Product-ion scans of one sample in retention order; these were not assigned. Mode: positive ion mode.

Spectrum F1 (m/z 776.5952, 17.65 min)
184.0742:1.00
437.2052:0.18
463.2226:0.15
577.5202:0.12
733.4747:0.12
200.9541:0.11
429.2383:0.08
455.2550:0.08
591.5405:0.07
603.5366:0.05
327.2309:0.05
301.2130:0.04
207.9987:0.04
379.3219:0.03
146.9830:0.03
324.0254:0.03
265.2552:0.03
121.1018:0.03
512.9022:0.03
701.4445:0.02
246.7586:0.02
262.9181:0.02

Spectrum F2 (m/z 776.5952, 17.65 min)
577.5865:1.00
591.6412:0.80
603.6368:0.71
733.5156:0.26
184.0153:0.20
463.3287:0.20
437.1882:0.20
718.6680:0.18
455.3015:0.16
717.6281:0.16
429.3194:0.13
759.6209:0.07
701.5610:0.07
200.9840:0.06
758.7716:0.05
521.2768:0.05
327.3951:0.04
499.3409:0.03
757.6573:0.03
635.6462:0.03
495.4561:0.03
208.0495:0.02

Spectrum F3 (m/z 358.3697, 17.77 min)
358.3725:1.00
340.3758:0.84
341.3936:0.31
106.1051:0.13
284.2025:0.09
263.3250:0.08
302.2653:0.07
88.1078:0.07
256.2178:0.07
209.2184:0.06
316.3880:0.06
310.2899:0.05
322.3858:0.04
130.0994:0.03
227.2299:0.03
135.1427:0.02
194.2151:0.02
116.1377:0.01
92.0940:0.01
286.3352:0.01
253.1822:0.01

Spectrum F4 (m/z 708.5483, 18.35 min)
184.0743:1.00
185.0779:0.26
186.0787:0.12
184.0498:0.02
125.0006:0.01

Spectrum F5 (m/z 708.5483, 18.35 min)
184.0466:1.00
185.0453:0.29
186.0631:0.13

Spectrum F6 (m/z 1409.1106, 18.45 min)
889.6477:1.00
706.5120:0.89
703.5893:0.68
888.7268:0.16
720.6433:0.09
886.6377:0.03
704.6663:0.03
717.7439:0.03
707.2716:0.02
685.6432:0.02
887.6340:0.02
1350.0642:0.02
702.3385:0.02
809.6224:0.02
830.6713:0.01

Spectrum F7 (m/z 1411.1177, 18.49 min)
890.6152:1.00
707.5859:0.86
704.5850:0.70
891.6272:0.69
706.5969:0.48
889.6725:0.44
705.6030:0.41
708.5675:0.39
703.5624:0.34
888.9329:0.18
721.6960:0.07
722.5997:0.05
887.8374:0.04
686.7196:0.04
1393.2043:0.03
720.0430:0.03
810.8578:0.03
685.6608:0.02
718.8994:0.02
1352.0900:0.02
720.8740:0.02
1351.2554:0.01

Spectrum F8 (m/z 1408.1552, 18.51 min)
704.5735:1.00
887.6177:0.83
703.5455:0.80
888.6107:0.55
705.5591:0.47
886.6346:0.37
718.5295:0.05
702.3486:0.04
885.4648:0.04
719.5571:0.04
1349.3187:0.03
685.7453:0.02
869.6768:0.02
1390.4640:0.02
717.5974:0.02
1225.0458:0.01
686.6699:0.01
367.1711:0.01

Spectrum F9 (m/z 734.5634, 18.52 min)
184.0002:1.00
185.0054:0.29
186.0017:0.11

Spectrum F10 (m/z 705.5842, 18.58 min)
184.0744:1.00
185.0779:0.29
186.0789:0.12
125.0003:0.02
184.0987:0.02
104.1077:0.01
184.0426:0.01

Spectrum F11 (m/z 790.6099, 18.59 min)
732.5042:1.00
649.5187:0.83
184.0450:0.50
605.6544:0.38
610.6530:0.14
262.3146:0.12
628.6179:0.08
604.5894:0.06
747.6201:0.05
603.6193:0.05
524.3690:0.05
591.5504:0.04
617.5509:0.04
733.1829:0.03
612.7119:0.02
754.5860:0.02
668.5320:0.02
650.5312:0.01
279.9289:0.01
506.4669:0.01
598.5595:0.01
451.2518:0.01

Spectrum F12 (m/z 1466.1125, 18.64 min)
733.5514:1.00
732.5645:0.69
734.5282:0.56
747.5646:0.14
746.5588:0.09
748.5492:0.09
916.6144:0.06
917.6292:0.05
1407.0828:0.04
915.6436:0.02
1406.3911:0.02
857.5752:0.01

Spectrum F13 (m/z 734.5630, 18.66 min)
184.0880:1.00
185.0894:0.29
186.0890:0.11

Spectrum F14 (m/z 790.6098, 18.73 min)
732.5596:1.00
184.0145:0.45
649.5845:0.25
605.6150:0.16
524.4283:0.05
731.2732:0.04
617.5989:0.03
733.2121:0.03
476.4221:0.02
591.4069:0.01
603.6925:0.01
478.1442:0.01

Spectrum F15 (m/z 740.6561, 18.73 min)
184.0743:1.00
185.0779:0.25
186.0787:0.10
184.0507:0.02
125.0004:0.01

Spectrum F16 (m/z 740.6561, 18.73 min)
184.0612:1.00
185.0450:0.33
722.6502:0.17
186.0378:0.12
599.5922:0.09
681.5219:0.02
166.1331:0.01
740.6575:0.01

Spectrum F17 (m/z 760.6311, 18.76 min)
184.0745:1.00
577.5665:0.55
185.0780:0.23
701.5593:0.19
146.9827:0.09
186.0788:0.09
125.0006:0.02
555.5846:0.02
537.5732:0.02
760.6378:0.01

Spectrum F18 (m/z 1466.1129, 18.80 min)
733.6104:1.00
732.6322:0.65
734.6067:0.60
747.6422:0.15
748.6950:0.09
916.7083:0.08
746.6174:0.07
917.7114:0.05
1407.2061:0.05
915.4980:0.04
731.6848:0.02
1406.2526:0.02
857.6655:0.01
818.8546:0.01

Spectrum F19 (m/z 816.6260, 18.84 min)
758.6009:1.00
631.6329:0.13
675.6241:0.10
629.6940:0.03
756.5950:0.03
184.2240:0.03
605.5923:0.02
630.5450:0.02
617.7326:0.01
755.8572:0.01
799.5732:0.01

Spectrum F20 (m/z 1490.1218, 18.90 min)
758.5157:1.00
732.5004:0.86
772.5629:0.12
746.5768:0.12
1431.0765:0.07
915.6703:0.06
941.7461:0.04
733.1597:0.02
843.6864:0.01
941.1259:0.01

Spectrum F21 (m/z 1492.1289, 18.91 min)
759.5696:1.00
733.5435:0.85
758.5424:0.68
732.5473:0.53
760.5670:0.51
734.5684:0.43
747.5812:0.13
773.5927:0.13
772.5731:0.11
1433.1029:0.08
942.6864:0.07
774.6447:0.07
748.6932:0.06
746.5848:0.06
943.6991:0.05
917.7468:0.04
916.6329:0.04
915.6748:0.04
941.6545:0.03
818.7268:0.01
857.6052:0.01
883.6724:0.01

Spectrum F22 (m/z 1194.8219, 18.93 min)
840.8947:1.00
729.1959:0.71
731.5328:0.61
784.6402:0.52
785.4437:0.48
675.4565:0.42
897.2186:0.40
619.4092:0.27
563.3220:0.22
895.8082:0.12
899.6733:0.12
787.5512:0.12
953.3295:0.11
843.6223:0.11
727.8099:0.07
786.2032:0.06
842.2639:0.04
952.1878:0.03
783.1093:0.03
726.9232:0.03
838.4687:0.02
898.4017:0.02

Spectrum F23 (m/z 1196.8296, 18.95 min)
564.2344:1.00
563.2310:0.78
732.4240:0.74
676.3601:0.67
219.1757:0.65
620.2976:0.64
733.4255:0.59
565.2374:0.50
677.3636:0.50
619.2935:0.35
621.2999:0.34
220.1789:0.33
901.6133:0.33
675.3582:0.31
788.4861:0.30
845.5521:0.29
731.4216:0.29
789.4915:0.28
844.5491:0.22
900.6133:0.21
730.2997:0.17
415.1769:0.12

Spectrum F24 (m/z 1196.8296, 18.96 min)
786.3072:1.00
842.3121:0.97
730.2466:0.77
731.3533:0.75
785.3095:0.75
840.8777:0.60
732.4433:0.58
787.2784:0.56
676.4158:0.56
729.2093:0.55
843.3541:0.49
898.3434:0.42
841.5438:0.39
897.4720:0.36
733.4805:0.35
675.4091:0.31
899.4056:0.30
620.3154:0.29
784.3187:0.22
619.3824:0.22
563.2369:0.22
677.4372:0.20

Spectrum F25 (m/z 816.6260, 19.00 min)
758.6287:1.00
631.6122:0.50
757.5564:0.14
675.5616:0.13
756.5418:0.09
630.6871:0.08
773.4505:0.04
770.6193:0.04
797.6881:0.03
799.5779:0.03
478.3514:0.03
759.6082:0.02
798.6548:0.02
617.7239:0.02
605.6397:0.02
560.3052:0.01
544.4300:0.01
760.9068:0.01
433.4407:0.01
726.6300:0.01
718.6016:0.01
629.8736:0.01

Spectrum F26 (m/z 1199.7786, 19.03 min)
921.6107:1.00
922.6018:0.56
899.6499:0.15
788.2985:0.14
844.2783:0.13
900.6358:0.13
731.1642:0.10
732.3666:0.10
787.2217:0.10
733.3674:0.10
845.2462:0.10
734.4153:0.08
789.2970:0.07
842.8056:0.07
677.4176:0.05
678.3563:0.05
843.4758:0.05
735.4306:0.05
901.5517:0.05

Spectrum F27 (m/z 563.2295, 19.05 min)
457.2430:1.00
249.1144:0.38
231.1033:0.36
397.1979:0.35
201.0798:0.23
159.0663:0.20
149.0278:0.20
379.1888:0.18
213.1054:0.17
171.0866:0.16
415.2157:0.14
189.1002:0.10
161.0623:0.08
367.1106:0.08
219.1096:0.07
349.1544:0.07
297.1469:0.06
185.1191:0.06
307.1737:0.05
187.0558:0.04
545.2421:0.03
179.0367:0.02

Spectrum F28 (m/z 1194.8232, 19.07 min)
841.1887:1.00
729.1652:0.80
731.4255:0.72
785.3191:0.67
897.1609:0.46
675.3344:0.46
784.6133:0.42
619.2770:0.32
563.2580:0.24
839.7719:0.21
953.2853:0.12
899.6467:0.12
787.4769:0.12
843.5097:0.11
727.9429:0.10
783.3575:0.08
895.8821:0.08
785.9566:0.05
894.8879:0.04
726.9662:0.03
952.4974:0.03
786.5991:0.03

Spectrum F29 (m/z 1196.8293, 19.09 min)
564.2345:1.00
563.2306:0.76
732.4244:0.71
676.3613:0.70
620.2970:0.64
733.4253:0.62
219.1757:0.59
565.2382:0.53
677.3649:0.47
621.2997:0.43
901.6161:0.35
619.2943:0.33
220.1789:0.32
788.4869:0.29
675.3550:0.29
845.5530:0.27
789.4867:0.27
731.4225:0.26
900.6105:0.22
844.5457:0.20
730.2945:0.16
415.1779:0.14

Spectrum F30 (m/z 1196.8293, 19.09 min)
842.3148:1.00
786.2643:0.95
730.2501:0.69
787.2679:0.66
732.4047:0.58
785.2819:0.56
731.3402:0.52
841.1590:0.52
843.3479:0.51
898.3635:0.48
676.3932:0.46
729.1323:0.40
897.3072:0.35
733.4467:0.33
899.4192:0.30
675.4024:0.28
564.2628:0.24
620.2900:0.22
788.4077:0.20
677.4307:0.19
900.5400:0.16
844.5209:0.16

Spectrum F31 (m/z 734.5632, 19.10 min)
184.0591:1.00
185.0338:0.25
186.0655:0.12
497.4851:0.02
478.3063:0.01

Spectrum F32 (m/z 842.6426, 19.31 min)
784.5887:1.00
657.6988:0.22
760.5413:0.19
783.6683:0.14
701.6064:0.10
184.1082:0.07
782.5384:0.05
560.3106:0.03
643.7455:0.02
656.7287:0.02
796.7232:0.02
586.4337:0.02
655.7305:0.01
741.6354:0.01
785.3709:0.01
558.3455:0.01

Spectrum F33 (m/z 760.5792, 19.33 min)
184.0747:1.00
185.0782:0.23
186.0790:0.09
167.9809:0.02
125.0007:0.02
478.2344:0.01
184.1033:0.01
413.2105:0.01
506.2665:0.01
717.4448:0.01
441.2391:0.01

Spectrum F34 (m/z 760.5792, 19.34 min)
184.0781:1.00
185.0800:0.20
186.1682:0.10
478.4370:0.05
506.3831:0.04
717.6172:0.03
413.1970:0.03
441.3354:0.02
701.6794:0.02
477.8290:0.01

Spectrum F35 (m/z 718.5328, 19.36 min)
577.5723:1.00
576.5913:0.16
575.5778:0.10
184.0650:0.02

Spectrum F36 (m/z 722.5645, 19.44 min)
184.0745:1.00
185.0781:0.27
186.0789:0.10
722.5608:0.08
184.0541:0.02
146.9827:0.02
125.0006:0.01
598.4921:0.01
184.1034:0.01

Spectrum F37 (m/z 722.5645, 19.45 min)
184.0549:1.00
185.0437:0.33
598.4988:0.17
186.0464:0.13
705.4562:0.06
704.4161:0.01
497.4756:0.01

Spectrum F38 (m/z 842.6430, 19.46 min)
659.5040:1.00
146.9828:0.51
184.0745:0.41
760.4885:0.35
637.5198:0.20
657.5826:0.16
783.5078:0.15
95.0865:0.10
513.2502:0.07
701.5601:0.06
219.1770:0.06
119.0870:0.05
643.5760:0.04
816.3571:0.04
305.0132:0.04
286.8401:0.04
816.4997:0.04
105.0703:0.04
241.7714:0.04
189.8556:0.04
803.4720:0.04
135.1172:0.03

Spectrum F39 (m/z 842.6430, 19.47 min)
783.3884:1.00
657.5215:0.64
784.5575:0.41
701.5865:0.40
760.4672:0.14
659.5575:0.13
643.6390:0.06
558.3015:0.02
415.3271:0.02
655.8860:0.02
560.3278:0.02
755.4847:0.02
741.6563:0.01
478.3375:0.01
781.8294:0.01
810.5977:0.01
586.3108:0.01
660.5414:0.01

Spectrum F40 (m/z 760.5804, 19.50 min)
184.0745:1.00
185.0781:0.24
186.0790:0.09
760.5845:0.02
125.0008:0.01

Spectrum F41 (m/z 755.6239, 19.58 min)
184.0745:1.00
185.0780:0.25
186.0788:0.10
755.6268:0.03
184.0542:0.02
125.0006:0.01

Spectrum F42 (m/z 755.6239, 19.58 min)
184.0572:1.00
185.0579:0.25
696.5309:0.10
186.0565:0.09
695.5844:0.03
572.5295:0.02
631.6172:0.02

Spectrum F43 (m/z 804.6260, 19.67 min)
746.6695:1.00
619.5794:0.90
605.6250:0.86
663.5997:0.34
745.5662:0.15
631.6138:0.07
761.6935:0.06
184.0997:0.05
787.7421:0.04
606.3562:0.03
341.3514:0.02
621.6579:0.02
717.3777:0.02
676.6295:0.02
740.7119:0.01
548.4409:0.01
504.5885:0.01
440.2713:0.01
603.8612:0.01
600.4907:0.01

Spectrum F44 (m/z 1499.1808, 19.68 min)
753.5732:1.00
746.5704:0.88
747.6097:0.74
754.6208:0.73
767.5640:0.15
760.6246:0.12
768.6040:0.10
784.5972:0.10
761.6898:0.10
1441.2229:0.09
929.6884:0.06
930.6714:0.06
716.5878:0.05
937.7441:0.04
936.8083:0.03
1440.3425:0.02
748.6215:0.02
870.6160:0.01
1127.4949:0.01

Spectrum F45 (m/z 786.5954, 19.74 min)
184.0353:1.00
185.0381:0.21
186.0446:0.05
726.5057:0.04
727.4753:0.04
504.3227:0.02
743.4955:0.01
506.2631:0.01

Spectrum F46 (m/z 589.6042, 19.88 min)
531.5113:1.00
513.4894:0.72
233.1543:0.16
533.9863:0.15
251.3092:0.09
303.3640:0.08
223.1636:0.08
253.0723:0.07
219.2618:0.07
201.0957:0.04
505.5803:0.04
571.4113:0.04
321.7746:0.03
169.1943:0.03
532.5804:0.02

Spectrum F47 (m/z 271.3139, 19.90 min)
121.1547:1.00
170.1945:0.97
135.0990:0.72
211.1995:0.71
198.1407:0.40
234.2880:0.24
229.1975:0.22
111.1114:0.19
95.1007:0.14

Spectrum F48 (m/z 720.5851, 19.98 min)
184.0745:1.00
185.0781:0.26
186.0789:0.11
125.0005:0.01
184.0984:0.01

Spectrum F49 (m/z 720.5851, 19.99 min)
184.0270:1.00
185.0302:0.29
185.9957:0.12
677.4052:0.03

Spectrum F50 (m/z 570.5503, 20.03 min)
272.3188:1.00
225.1553:0.46
254.2805:0.19
496.5664:0.12
328.3197:0.11
135.0574:0.07
149.1073:0.06
123.0990:0.05
121.0747:0.04
158.2040:0.04
207.2269:0.04
151.1089:0.04
137.1491:0.03
163.0418:0.03
125.1601:0.03
153.1049:0.02
514.4670:0.02
283.0186:0.01
223.2277:0.01
177.2113:0.01
167.1856:0.01
195.0553:0.01

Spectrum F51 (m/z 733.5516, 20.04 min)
164.0093:1.00
570.5508:0.80
592.5328:0.77
120.9668:0.48
690.5100:0.22
184.0745:0.14
448.2841:0.07
733.5521:0.07
145.9987:0.05
401.2087:0.03
272.2982:0.03
419.2198:0.03
610.5425:0.03
225.2225:0.03
185.0784:0.02
164.0301:0.02
95.0859:0.01
570.6839:0.01

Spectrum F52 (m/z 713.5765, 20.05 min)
572.6301:1.00
571.7125:0.18
570.6065:0.11

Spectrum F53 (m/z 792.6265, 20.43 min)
651.5636:1.00
734.6482:0.77
607.6468:0.40
733.7337:0.24
774.6637:0.15
184.0724:0.11
606.7422:0.07
749.6035:0.06
748.5267:0.02
506.4185:0.02
768.6855:0.02
605.7791:0.02
664.6100:0.01
652.3159:0.01
552.5763:0.01
732.6189:0.01
341.3161:0.01

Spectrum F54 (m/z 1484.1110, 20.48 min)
758.7241:1.00
748.8196:0.62
734.6221:0.62
782.6401:0.59
1117.5256:0.52
750.7746:0.49
1112.6854:0.48
780.5194:0.48
704.5063:0.43
736.8095:0.34
1441.1383:0.33
950.7054:0.31
574.9839:0.29
479.4820:0.27
1425.4513:0.25
749.8892:0.20
738.6700:0.18
766.7196:0.17
720.4785:0.17
746.7362:0.05

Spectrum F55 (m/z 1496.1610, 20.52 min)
761.6558:1.00
735.6209:0.94
734.6036:0.65
760.6317:0.62
762.6483:0.49
736.6110:0.46
775.7026:0.13
749.6465:0.13
776.6830:0.09
774.6206:0.08
944.7188:0.08
748.6565:0.07
1437.1648:0.07
750.7686:0.06
918.6703:0.05
919.6627:0.05
1436.1559:0.03
945.7914:0.03
917.6385:0.03
943.8345:0.02
885.7952:0.01
858.5725:0.01

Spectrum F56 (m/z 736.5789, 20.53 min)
184.0743:1.00
185.0778:0.27
186.0786:0.11
184.0537:0.02
125.0004:0.01

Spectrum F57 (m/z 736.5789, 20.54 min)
184.0672:1.00
185.0715:0.28
186.0735:0.11
479.3825:0.01

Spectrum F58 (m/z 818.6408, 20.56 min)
760.6713:1.00
184.0563:0.91
578.4271:0.14
677.6770:0.14
760.0634:0.11
633.7097:0.04
758.8938:0.02
479.4662:0.02
775.3107:0.01
761.3809:0.01

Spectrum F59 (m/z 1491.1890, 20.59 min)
944.6183:1.00
943.5681:0.91
760.5933:0.83
761.5812:0.68
732.5885:0.54
731.5813:0.54
774.5749:0.10
775.6426:0.10
746.5887:0.05
1432.9666:0.04
745.6506:0.03
762.6188:0.03
714.6648:0.03
942.2390:0.02
915.7240:0.02
885.6460:0.02
863.7109:0.02
759.2959:0.01
864.6385:0.01
884.6011:0.01
845.8398:0.01
730.1711:0.01

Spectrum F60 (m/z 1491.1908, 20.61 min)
943.6108:1.00
760.6317:0.92
731.6641:0.53
774.6206:0.11
730.9503:0.09
761.7621:0.04
745.6359:0.03
713.6935:0.03
914.7078:0.02
1432.2411:0.02
863.7982:0.02
944.3215:0.02
730.1219:0.01
942.0726:0.01
759.3062:0.01
845.7247:0.01
884.7413:0.01

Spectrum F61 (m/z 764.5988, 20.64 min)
184.0743:1.00
186.0787:0.47
185.0779:0.46
187.0821:0.11
125.0006:0.02
188.0830:0.02
764.5903:0.01

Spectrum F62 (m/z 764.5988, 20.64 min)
184.0173:1.00
185.0034:0.50
186.0039:0.42
187.0062:0.09
705.4836:0.03
188.1156:0.02
506.5415:0.01
623.4678:0.01
497.5695:0.01

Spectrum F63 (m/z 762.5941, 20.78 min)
184.0869:1.00
185.0810:0.27
186.0723:0.10
378.3284:0.04
385.3882:0.02
744.6969:0.02

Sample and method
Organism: Homo sapiens
Instrument: LTQ Orbitrap Velos
This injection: strain: HEK293T; material: cells; time: 48 h; treatment: viral protein NSP2 plasmid
Project: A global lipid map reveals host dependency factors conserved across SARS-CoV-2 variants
